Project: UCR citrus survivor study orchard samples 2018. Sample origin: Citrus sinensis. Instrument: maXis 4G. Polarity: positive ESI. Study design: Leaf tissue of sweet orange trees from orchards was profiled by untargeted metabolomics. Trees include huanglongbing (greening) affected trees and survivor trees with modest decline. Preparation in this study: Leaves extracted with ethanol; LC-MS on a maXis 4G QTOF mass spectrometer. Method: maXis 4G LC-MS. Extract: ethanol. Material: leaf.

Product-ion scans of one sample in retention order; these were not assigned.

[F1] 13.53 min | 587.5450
197.0828, 0.135
211.0971, 0.114
223.0996, 0.118
255.1153, 0.084
267.1078, 0.088
300.3072, 0.090
338.1401, 0.097
416.8894, 0.097
585.2853, 0.198
587.5477, 1.000

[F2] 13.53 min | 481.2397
123.0408, 0.275
177.0876, 0.165
237.1035, 0.248
251.0684, 1.000
309.1687, 0.176
391.2109, 0.171
419.2959, 0.179
479.2264, 0.350
479.2557, 0.220
479.3764, 0.187

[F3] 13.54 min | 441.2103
121.0679, 0.341
123.0396, 0.410
137.0579, 0.533
209.0753, 0.463
253.0868, 0.380
255.1217, 0.397
311.1478, 0.502
329.1540, 0.319
439.1985, 1.000
441.2149, 0.581

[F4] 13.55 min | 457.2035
121.0623, 0.245
137.0590, 0.535
164.0829, 0.237
193.0804, 0.261
197.0774, 0.310
229.0849, 0.249
267.1191, 0.306
327.1700, 0.265
455.2272, 1.000
457.2072, 0.506

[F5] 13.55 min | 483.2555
181.0848, 0.209
185.0640, 0.275
197.0682, 0.249
235.1340, 0.238
237.1125, 0.919
238.1101, 0.242
249.1175, 0.234
277.1426, 0.212
353.2016, 0.231
481.2467, 1.000

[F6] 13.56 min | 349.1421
123.0464, 0.683
124.0876, 0.633
135.0761, 0.633
139.0386, 0.633
165.0475, 0.650
213.0556, 1.000
261.1855, 0.833
283.0954, 0.667
322.1801, 0.750
347.0432, 0.650

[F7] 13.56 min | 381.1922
123.0410, 0.355
137.0556, 0.156
179.1046, 0.206
181.0814, 0.244
255.1202, 0.303
313.1410, 0.353
314.1484, 0.206
379.1742, 0.256
379.2505, 0.181
381.1872, 1.000

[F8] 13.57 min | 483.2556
123.0401, 0.555
195.0957, 0.325
209.0819, 0.350
221.1125, 0.470
223.0949, 0.345
295.1562, 0.505
355.1568, 0.270
481.2368, 1.000
481.2634, 0.825
481.3194, 0.320

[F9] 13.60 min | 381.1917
123.0401, 0.298
177.0915, 0.211
209.0773, 0.278
237.1104, 0.304
257.0786, 0.430
271.0927, 0.281
313.1442, 0.807
379.1727, 0.675
379.2203, 0.395
381.1901, 1.000

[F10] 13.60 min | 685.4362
80.9466, 0.122
123.0419, 0.244
137.0588, 0.112
165.0540, 0.114
193.0867, 0.124
295.1551, 0.114
682.3586, 0.124
682.6197, 0.224
683.5316, 0.159
685.4382, 1.000

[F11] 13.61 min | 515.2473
146.0978, 0.226
177.0911, 0.351
237.1001, 0.293
256.2627, 0.361
352.9753, 0.298
385.1818, 0.327
489.8040, 0.375
490.8149, 0.245
513.2274, 0.361
513.2711, 1.000

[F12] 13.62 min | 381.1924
137.0604, 0.270
177.0869, 0.172
181.0843, 0.189
193.0838, 0.238
209.0764, 0.297
257.0835, 0.198
258.0819, 0.314
313.1439, 1.000
379.1783, 0.392
381.1932, 0.904

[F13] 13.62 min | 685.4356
123.0427, 0.158
233.1132, 0.127
237.1099, 0.100
244.1677, 0.098
319.1518, 0.112
329.1583, 0.119
367.1683, 0.106
627.3888, 0.123
683.4765, 0.131
685.4421, 1.000

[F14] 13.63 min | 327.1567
137.0565, 0.063
181.0882, 0.072
239.0699, 0.149
240.0712, 0.075
261.9008, 0.064
271.0957, 0.172
285.1131, 0.146
297.1104, 0.084
325.1620, 0.129
327.1599, 1.000

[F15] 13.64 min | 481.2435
116.0716, 0.254
123.0427, 0.542
181.0846, 0.507
193.0837, 0.313
213.0583, 0.299
251.0694, 0.866
279.1566, 0.289
421.1777, 0.279
479.2236, 0.632
481.2432, 1.000

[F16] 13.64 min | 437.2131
123.0426, 0.818
164.0758, 0.857
177.0904, 0.701
207.0959, 0.597
237.1022, 0.675
251.0942, 0.701
421.0472, 0.649
434.2955, 0.636
435.1904, 1.000
435.2229, 0.740

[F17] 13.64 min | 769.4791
123.0415, 0.167
148.9965, 0.190
195.0026, 0.302
229.0841, 0.229
385.2086, 0.200
640.4911, 0.177
643.4723, 0.236
765.4923, 0.187
767.4503, 0.180
769.4755, 1.000

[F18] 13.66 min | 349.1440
123.0801, 0.096
137.0499, 0.099
177.0900, 0.096
190.9457, 0.106
291.1564, 0.109
347.0824, 0.116
347.1418, 0.099
347.1816, 0.101
347.2171, 0.132
349.1418, 1.000

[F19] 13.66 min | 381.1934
123.0414, 0.167
179.1033, 0.167
209.0766, 0.190
223.0927, 0.163
257.0842, 0.174
313.1463, 1.000
314.1429, 0.255
379.1689, 0.186
379.2625, 0.206
381.1897, 0.649

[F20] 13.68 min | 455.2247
121.0623, 0.334
123.0431, 0.251
181.0837, 0.451
191.1154, 0.227
229.0852, 0.224
251.0979, 0.247
453.1515, 0.197
453.2144, 0.465
453.3327, 0.261
455.2229, 1.000

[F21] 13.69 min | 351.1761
123.0405, 0.240
137.0571, 0.120
191.0663, 0.113
279.1586, 0.163
291.1202, 0.237
293.1334, 0.341
349.1454, 1.000
349.1988, 0.559
349.2324, 0.182
351.1768, 0.868

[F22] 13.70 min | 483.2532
163.0708, 0.308
209.0785, 0.363
237.1466, 0.226
274.1474, 0.244
281.1436, 0.231
297.1313, 0.342
309.1011, 0.273
480.2588, 0.308
481.2486, 1.000
483.2514, 0.970

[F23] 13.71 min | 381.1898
179.0990, 0.134
209.0773, 0.229
271.0947, 0.232
283.0988, 0.169
313.1443, 1.000
321.1694, 0.202
379.1732, 0.556
379.2102, 0.302
379.2469, 0.134
381.1867, 0.954

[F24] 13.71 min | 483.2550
123.0415, 0.590
179.1088, 0.297
195.0935, 0.361
209.0758, 0.241
235.1304, 0.225
279.1274, 0.253
291.1600, 0.333
345.2483, 0.289
407.2069, 0.297
481.2516, 1.000

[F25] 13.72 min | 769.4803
147.0888, 0.150
148.9974, 0.209
166.0951, 0.173
197.0164, 0.209
198.9927, 0.170
209.0822, 0.163
223.0964, 0.167
323.1452, 0.212
767.4846, 0.255
769.4743, 1.000

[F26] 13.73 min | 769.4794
121.0986, 0.295
149.0004, 0.308
195.0982, 0.256
267.1201, 0.291
368.2120, 0.269
380.3014, 0.222
487.2170, 0.256
643.4736, 0.273
766.4428, 0.273
769.4899, 1.000

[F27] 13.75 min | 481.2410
123.0418, 0.364
137.0577, 0.374
181.0862, 0.364
191.1052, 0.359
251.0655, 0.757
251.0951, 0.500
349.1559, 0.340
479.2213, 0.534
479.2612, 1.000
481.2406, 0.990

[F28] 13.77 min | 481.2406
123.0425, 0.192
125.1402, 0.120
177.0808, 0.134
235.1295, 0.110
251.0685, 0.468
252.0687, 0.160
353.1909, 0.112
479.2222, 0.174
479.2588, 0.154
481.2459, 1.000

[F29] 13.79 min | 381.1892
123.0418, 0.212
181.0838, 0.348
237.1099, 0.175
255.1149, 0.132
311.1539, 0.143
313.1429, 0.479
323.1450, 0.199
379.1719, 0.477
379.2346, 0.126
381.1875, 1.000

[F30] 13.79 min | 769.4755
123.0422, 0.231
148.9955, 0.297
194.9979, 0.183
225.0758, 0.149
325.1671, 0.163
643.4776, 0.203
644.4755, 0.157
766.4132, 0.180
767.4583, 0.229
769.4750, 1.000

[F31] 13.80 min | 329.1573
90.9756, 0.125
123.0423, 0.139
239.0712, 0.299
240.0769, 0.172
241.0475, 0.231
255.0667, 0.139
285.1117, 0.132
297.1129, 0.183
327.1567, 1.000
329.1548, 0.511

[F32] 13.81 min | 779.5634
127.1445, 0.077
133.0625, 0.089
237.1085, 0.102
268.9741, 0.077
497.3099, 0.114
523.3226, 0.082
537.3868, 0.125
777.4125, 0.090
777.5285, 0.145
779.5641, 1.000

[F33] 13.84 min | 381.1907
137.0542, 0.225
193.0838, 0.222
209.0768, 0.225
211.0986, 0.258
257.0806, 0.436
313.1422, 0.451
313.2927, 0.215
379.1741, 0.455
379.2112, 0.393
381.1870, 1.000

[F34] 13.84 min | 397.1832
123.0418, 0.500
161.0962, 0.321
177.0869, 0.275
181.0827, 0.270
193.0809, 0.388
205.0840, 0.296
209.0754, 0.571
323.1452, 0.321
395.1662, 1.000
395.2142, 0.337

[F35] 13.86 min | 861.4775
212.9790, 0.085
270.9850, 0.178
279.1250, 0.068
329.0299, 0.190
537.3923, 0.119
538.4086, 0.118
583.2482, 0.150
605.2360, 0.270
857.7068, 0.071
861.4775, 1.000

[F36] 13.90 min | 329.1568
123.0416, 0.233
137.0592, 0.126
211.0709, 0.118
239.0748, 0.448
241.0464, 0.155
271.0966, 0.487
285.1116, 0.190
297.1154, 0.151
327.1580, 1.000
329.1579, 0.458

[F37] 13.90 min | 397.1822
153.0508, 0.223
181.0832, 0.246
197.0829, 0.236
207.0979, 0.210
223.0965, 0.216
237.1119, 0.272
395.1742, 0.420
395.2029, 0.452
395.2714, 0.341
397.1865, 1.000

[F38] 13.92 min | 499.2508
123.0419, 0.447
181.0821, 0.238
237.1083, 0.268
267.1243, 0.218
293.1770, 0.194
311.1488, 0.309
357.1606, 0.244
497.2359, 1.000
497.3326, 0.212
499.2532, 0.797

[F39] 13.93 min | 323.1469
209.0736, 0.054
213.0565, 0.089
221.1204, 0.049
261.8952, 0.067
263.1662, 0.051
265.1048, 0.141
281.0752, 0.127
299.0904, 0.050
321.1721, 0.079
323.1485, 1.000

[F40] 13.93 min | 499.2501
123.0411, 0.500
125.0220, 0.295
181.0858, 0.232
195.0998, 0.309
197.0776, 0.377
237.1142, 0.455
295.1514, 0.341
309.1610, 0.582
496.2894, 0.245
497.2707, 1.000

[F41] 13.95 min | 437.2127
123.0451, 0.590
179.1019, 0.444
193.0846, 0.470
197.0853, 0.462
207.0629, 0.427
269.0992, 0.470
311.1400, 0.598
435.1935, 0.632
435.2446, 1.000
435.2941, 0.632

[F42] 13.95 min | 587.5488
165.1659, 0.087
185.0135, 0.089
185.1225, 0.091
203.1749, 0.085
295.1572, 0.137
313.1585, 0.091
321.1396, 0.087
349.1517, 0.087
585.2859, 0.217
587.5521, 1.000

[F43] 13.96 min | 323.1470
123.0390, 0.052
125.0181, 0.045
193.0857, 0.047
227.0928, 0.049
237.1107, 0.066
281.0788, 0.352
321.1276, 0.048
321.1688, 0.105
321.2372, 0.088
323.1478, 1.000

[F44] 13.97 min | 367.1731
137.0554, 1.000
179.0693, 0.495
181.0845, 0.292
209.0756, 0.274
237.1101, 0.651
251.1247, 0.241
293.1370, 0.674
365.1617, 0.651
365.1990, 0.788
367.1755, 0.892

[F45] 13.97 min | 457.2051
137.0567, 0.645
197.0784, 0.405
209.0788, 0.388
230.1001, 0.260
269.1372, 0.446
369.1878, 0.281
455.1722, 0.285
455.2222, 1.000
455.2751, 0.500
457.2035, 0.827

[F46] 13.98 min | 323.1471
181.0835, 0.053
191.0706, 0.065
261.8983, 0.075
265.1010, 0.095
281.0773, 0.113
321.1322, 0.058
321.1683, 0.129
321.2044, 0.103
321.2516, 0.046
323.1488, 1.000

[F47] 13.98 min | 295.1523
90.9764, 0.220
123.0395, 0.254
160.0323, 0.135
179.0680, 0.333
207.0951, 0.156
235.1356, 0.143
237.1131, 0.130
293.1376, 0.267
293.1704, 0.226
295.1548, 1.000

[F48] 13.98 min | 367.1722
123.0428, 0.642
137.0573, 0.364
177.0882, 0.201
181.0819, 0.275
197.0801, 0.176
235.0940, 0.233
237.0717, 0.182
281.1404, 0.256
365.1612, 0.297
367.1767, 1.000

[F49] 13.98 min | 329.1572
137.0572, 0.140
239.0710, 0.325
241.0498, 0.140
255.1201, 0.168
263.8997, 0.146
271.0926, 0.172
285.1150, 0.200
297.1157, 0.323
327.1599, 1.000
329.1556, 0.735

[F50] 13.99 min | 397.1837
90.9751, 0.243
123.0420, 0.614
137.0577, 0.202
209.0801, 0.353
211.0949, 0.364
337.1607, 0.268
395.1684, 0.989
395.2108, 0.945
395.2486, 0.302
397.1788, 1.000

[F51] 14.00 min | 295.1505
90.9810, 0.116
123.0425, 0.240
158.9623, 0.118
179.0661, 0.145
195.0990, 0.151
221.1158, 0.149
235.0957, 0.145
237.1097, 0.432
238.1121, 0.140
295.1507, 1.000

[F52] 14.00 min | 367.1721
137.0571, 0.338
156.0195, 0.180
163.0770, 0.326
237.1120, 0.741
251.1257, 0.207
277.1484, 0.238
295.1571, 0.235
365.1537, 0.387
365.1904, 0.406
367.1695, 1.000

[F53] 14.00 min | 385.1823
121.0657, 0.283
123.0397, 0.253
195.1025, 0.253
197.0788, 0.195
255.1165, 0.207
295.1580, 0.155
311.1440, 0.137
323.1538, 0.137
383.1694, 0.649
385.1820, 1.000

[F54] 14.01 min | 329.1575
197.0782, 0.356
239.0694, 0.383
255.0688, 0.169
259.0960, 0.173
271.1004, 0.443
285.1112, 0.390
297.1166, 0.150
327.1244, 0.208
327.1591, 1.000
329.1594, 0.658

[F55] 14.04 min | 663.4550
327.0798, 0.564
383.1390, 0.257
439.2042, 0.488
495.2661, 0.941
496.2619, 0.171
551.3277, 0.347
552.3395, 0.206
607.3957, 0.518
608.3961, 0.206
663.4590, 1.000

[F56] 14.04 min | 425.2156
90.9756, 0.226
123.0417, 0.429
137.0568, 0.419
179.0693, 0.500
179.1043, 0.297
237.1085, 0.297
251.1210, 0.223
363.2208, 0.210
423.1999, 0.823
425.2147, 1.000

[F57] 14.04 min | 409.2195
80.9467, 0.295
165.0472, 0.183
177.0917, 0.281
179.0701, 0.191
283.1133, 0.173
347.1822, 0.198
361.1965, 0.180
407.1798, 0.230
407.2140, 0.514
409.2256, 1.000

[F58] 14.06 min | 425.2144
165.0888, 0.291
195.0972, 0.235
235.1328, 0.310
237.1145, 0.343
311.1565, 0.291
351.1851, 0.253
353.6783, 0.310
354.1843, 0.667
423.2026, 1.000
425.2093, 0.700

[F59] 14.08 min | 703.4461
135.1144, 0.246
148.9965, 0.269
219.8889, 0.220
262.8454, 0.182
383.1483, 0.269
439.2045, 0.466
539.3020, 0.201
575.5134, 0.239
663.4565, 0.542
701.4097, 1.000

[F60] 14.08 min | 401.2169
165.9313, 0.122
173.1416, 0.119
193.0916, 0.114
271.1124, 0.125
318.1308, 0.133
352.6820, 1.000
353.1720, 0.325
353.6780, 0.417
362.0748, 0.111
389.7145, 0.192

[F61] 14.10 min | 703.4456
107.0878, 0.130
132.9918, 0.130
327.0767, 0.457
383.1375, 0.339
439.2005, 0.251
495.2636, 0.603
561.5092, 0.134
580.4454, 0.137
663.4650, 0.705
701.4092, 1.000

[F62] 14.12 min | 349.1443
181.0828, 0.122
235.0942, 0.098
249.1096, 0.122
249.1503, 0.109
291.1304, 0.100
293.1439, 0.084
347.1364, 0.111
347.1697, 0.131
347.2305, 0.160
349.1436, 1.000

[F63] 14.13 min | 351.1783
90.9786, 0.085
111.0779, 0.094
123.0408, 0.223
181.0835, 0.101
193.0858, 0.226
237.1040, 0.129
293.1397, 0.205
349.1408, 1.000
349.1930, 0.217
351.1798, 0.767

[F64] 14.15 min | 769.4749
170.9791, 0.149
211.0103, 0.057
237.1038, 0.069
325.2089, 0.148
369.1485, 0.053
467.2560, 0.219
489.2304, 0.139
490.2321, 0.070
767.4529, 0.088
769.4739, 1.000

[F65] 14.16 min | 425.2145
90.9755, 0.197
137.0580, 0.207
221.1174, 0.193
237.1048, 0.229
251.1239, 0.289
253.1064, 0.302
296.1551, 0.216
365.2057, 0.171
423.1997, 1.000
425.2163, 0.902

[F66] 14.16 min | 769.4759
124.9363, 0.065
170.9791, 0.184
179.0687, 0.055
325.2157, 0.183
326.2120, 0.093
467.2529, 0.194
489.2325, 0.114
629.4198, 0.045
767.4566, 0.104
769.4760, 1.000

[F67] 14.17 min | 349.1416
123.0404, 0.172
158.9826, 0.115
175.0406, 0.145
287.1293, 0.133
291.1989, 0.121
293.1327, 0.293
347.1129, 0.118
347.1901, 0.202
347.2148, 0.184
349.1460, 1.000

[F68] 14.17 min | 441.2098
121.0591, 0.346
123.0413, 0.380
137.0548, 0.445
139.0755, 0.259
197.0800, 0.278
239.0888, 0.278
311.1427, 0.289
439.1886, 0.639
439.2340, 0.562
441.2111, 1.000

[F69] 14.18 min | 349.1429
123.0462, 0.044
213.9746, 0.053
237.1124, 0.056
246.0892, 0.045
289.1448, 0.058
291.1533, 0.102
295.1901, 0.071
347.1955, 0.081
347.2359, 0.099
349.1465, 1.000

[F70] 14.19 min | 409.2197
123.0433, 0.392
179.1060, 0.329
181.0856, 0.266
277.1399, 0.236
283.1110, 0.249
348.2320, 0.249
407.2003, 1.000
407.2420, 0.663
407.2725, 0.359
409.2141, 0.654

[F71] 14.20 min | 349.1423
163.0729, 0.067
209.0778, 0.079
220.1155, 0.064
291.1159, 0.091
291.1552, 0.119
293.1352, 0.074
331.1564, 0.066
347.1748, 0.225
347.2608, 0.140
349.1452, 1.000

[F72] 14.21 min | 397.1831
101.0732, 0.200
123.0425, 0.220
169.0856, 0.173
197.0786, 0.176
209.0837, 0.183
223.0913, 0.264
267.1183, 0.203
395.1736, 0.278
395.2082, 0.793
397.1863, 1.000

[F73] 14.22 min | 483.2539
123.0434, 0.379
134.0390, 0.255
181.0857, 0.477
221.1156, 0.255
237.1204, 0.325
281.1364, 0.247
311.1404, 0.255
421.2184, 0.366
481.2398, 1.000
483.2552, 0.815

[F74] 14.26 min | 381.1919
137.0595, 0.337
179.0655, 0.235
179.1057, 0.228
181.0827, 0.260
209.0837, 0.312
255.1140, 0.249
313.1459, 0.351
379.1730, 0.351
379.2260, 0.263
381.1880, 1.000

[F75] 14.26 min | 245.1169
124.0850, 0.213
133.9770, 0.139
176.0452, 0.143
184.9852, 0.090
187.0377, 0.094
189.0536, 0.281
190.0556, 0.162
197.9893, 0.104
221.0131, 0.092
245.1190, 1.000

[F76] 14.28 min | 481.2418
95.0472, 0.350
163.0711, 0.322
211.0948, 0.345
237.1029, 0.328
251.0687, 0.943
351.1760, 0.412
479.1926, 0.384
479.2389, 0.559
479.2742, 1.000
479.3365, 0.395

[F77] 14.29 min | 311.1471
123.0430, 0.194
137.0570, 0.266
175.0327, 0.121
179.0677, 0.105
181.0817, 0.194
207.0683, 0.116
237.1048, 0.250
309.1311, 0.760
309.1671, 0.319
311.1488, 1.000

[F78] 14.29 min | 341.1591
137.0532, 0.297
197.0822, 0.464
209.0824, 0.348
213.0499, 0.319
216.9295, 0.587
259.0176, 0.333
282.1602, 0.297
339.1408, 0.630
339.1855, 1.000
339.3420, 0.355

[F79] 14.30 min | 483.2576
123.0409, 0.370
179.0704, 0.161
180.0778, 0.194
193.0838, 0.388
235.1353, 0.161
237.1146, 0.292
269.1346, 0.185
425.2948, 0.179
481.2416, 1.000
483.2602, 0.624

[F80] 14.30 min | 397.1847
80.9475, 0.299
181.0837, 0.225
209.0775, 0.207
226.9562, 0.199
237.1128, 0.162
265.1047, 0.199
395.1721, 0.450
395.2050, 0.284
395.2435, 0.225
397.1879, 1.000

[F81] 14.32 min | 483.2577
123.0401, 0.523
137.0589, 0.337
181.0883, 0.195
279.1605, 0.146
327.1406, 0.158
335.1895, 0.143
463.2556, 0.176
481.2373, 0.711
481.2710, 0.757
483.2594, 1.000

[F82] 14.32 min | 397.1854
123.0427, 0.291
137.0568, 0.338
138.0309, 0.249
158.9640, 0.287
226.9554, 0.595
323.1489, 0.304
395.1574, 0.266
395.2001, 0.519
395.2334, 0.616
397.1853, 1.000

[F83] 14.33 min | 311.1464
123.0397, 0.149
175.0334, 0.178
181.0832, 0.215
215.0304, 0.112
237.1139, 0.277
249.1048, 0.112
251.0928, 0.124
309.1288, 1.000
309.1764, 0.304
311.1442, 0.547

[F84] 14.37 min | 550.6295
81.0700, 0.103
82.9484, 0.089
90.9736, 0.062
327.1442, 0.068
349.2035, 0.092
547.3286, 0.098
547.4203, 0.103
548.2949, 0.080
548.3825, 0.077
550.6323, 1.000

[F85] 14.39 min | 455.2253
123.0404, 0.286
160.0318, 0.267
165.0524, 0.272
197.0798, 0.301
269.1322, 0.267
323.1426, 0.408
425.2173, 0.257
453.2026, 0.820
453.2786, 0.471
455.2230, 1.000

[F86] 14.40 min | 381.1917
123.0415, 1.000
137.0560, 0.674
195.0944, 0.442
251.1222, 0.298
265.1075, 0.302
267.1181, 0.298
313.1491, 0.502
379.1437, 0.326
379.1791, 0.740
379.2708, 0.498

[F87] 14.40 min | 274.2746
106.0841, 0.109
139.1124, 0.058
140.0642, 0.053
160.0355, 0.058
177.1336, 0.084
202.0907, 0.175
210.2174, 0.056
256.1422, 0.093
257.2752, 0.056
274.2773, 1.000

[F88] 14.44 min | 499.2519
90.9776, 0.556
195.0989, 0.286
221.1154, 0.299
223.1027, 0.303
226.9501, 0.607
237.1082, 0.286
255.1194, 0.286
496.2692, 0.282
497.2335, 0.680
499.2520, 1.000

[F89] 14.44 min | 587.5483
80.9461, 0.211
120.9951, 0.180
181.0847, 0.215
251.1270, 0.164
311.1425, 0.227
345.2401, 0.363
349.1417, 0.383
584.8223, 0.234
585.2911, 0.219
587.5555, 1.000

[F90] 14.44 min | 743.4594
81.0706, 0.258
148.9980, 1.000
263.2365, 0.274
465.2403, 0.212
487.2139, 0.242
599.5110, 0.464
621.4916, 0.306
622.4764, 0.148
741.4526, 0.308
743.4579, 0.632

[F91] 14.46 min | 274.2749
88.0811, 0.089
106.0838, 0.129
107.9722, 0.086
160.0338, 0.094
172.0749, 0.168
202.0849, 0.107
254.2439, 0.076
256.1483, 0.064
256.2646, 0.105
274.2757, 1.000

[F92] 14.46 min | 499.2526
103.0176, 0.181
121.0630, 0.188
123.0402, 0.338
226.9510, 0.432
235.1246, 0.174
296.0051, 0.286
365.1039, 0.240
497.1939, 0.342
497.2420, 1.000
499.2520, 0.791

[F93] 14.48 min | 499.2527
137.0635, 0.303
158.9632, 0.208
160.0337, 0.194
226.9501, 0.584
235.1304, 0.236
237.1099, 0.285
251.1297, 0.204
309.1274, 0.222
497.2605, 0.401
499.2500, 1.000

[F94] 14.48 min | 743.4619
123.0411, 0.203
148.9975, 1.000
170.9787, 0.231
487.2080, 0.231
599.5015, 0.215
600.5156, 0.226
621.4926, 0.275
622.4807, 0.185
741.4423, 0.563
743.4602, 0.906

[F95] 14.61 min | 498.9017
90.9760, 0.498
95.0840, 0.146
158.9633, 0.547
193.0853, 0.139
225.0037, 0.175
226.9514, 1.000
227.9576, 0.129
252.8779, 0.142
362.9313, 0.275
497.2871, 0.139

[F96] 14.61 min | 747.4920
148.9983, 0.371
200.9521, 0.202
226.9504, 0.195
301.2109, 0.117
619.4699, 0.155
621.4827, 0.227
743.4536, 0.237
744.4664, 0.204
745.4792, 0.856
747.4960, 1.000

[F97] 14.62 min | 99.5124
78.9985, 0.337
79.9975, 0.070
83.9953, 0.146
84.9439, 0.044
88.0038, 0.249
97.0090, 1.000
98.0086, 0.093

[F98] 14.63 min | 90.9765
78.9959, 0.077
79.9980, 0.071
83.9976, 0.060
87.0035, 0.031
88.0044, 1.000
89.0027, 0.081

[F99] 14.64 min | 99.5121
78.9997, 0.141
79.9960, 0.065
83.9964, 0.033
87.0079, 0.031
88.0039, 1.000
89.0015, 0.130
90.0000, 0.044
97.0100, 0.909
98.0057, 0.243

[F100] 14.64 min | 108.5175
77.9993, 0.281
78.9990, 0.082
87.0041, 0.480
88.0033, 0.434
89.9927, 0.171
96.0103, 0.420
97.0087, 0.171
98.0117, 1.000
106.0142, 0.602
107.0152, 0.110
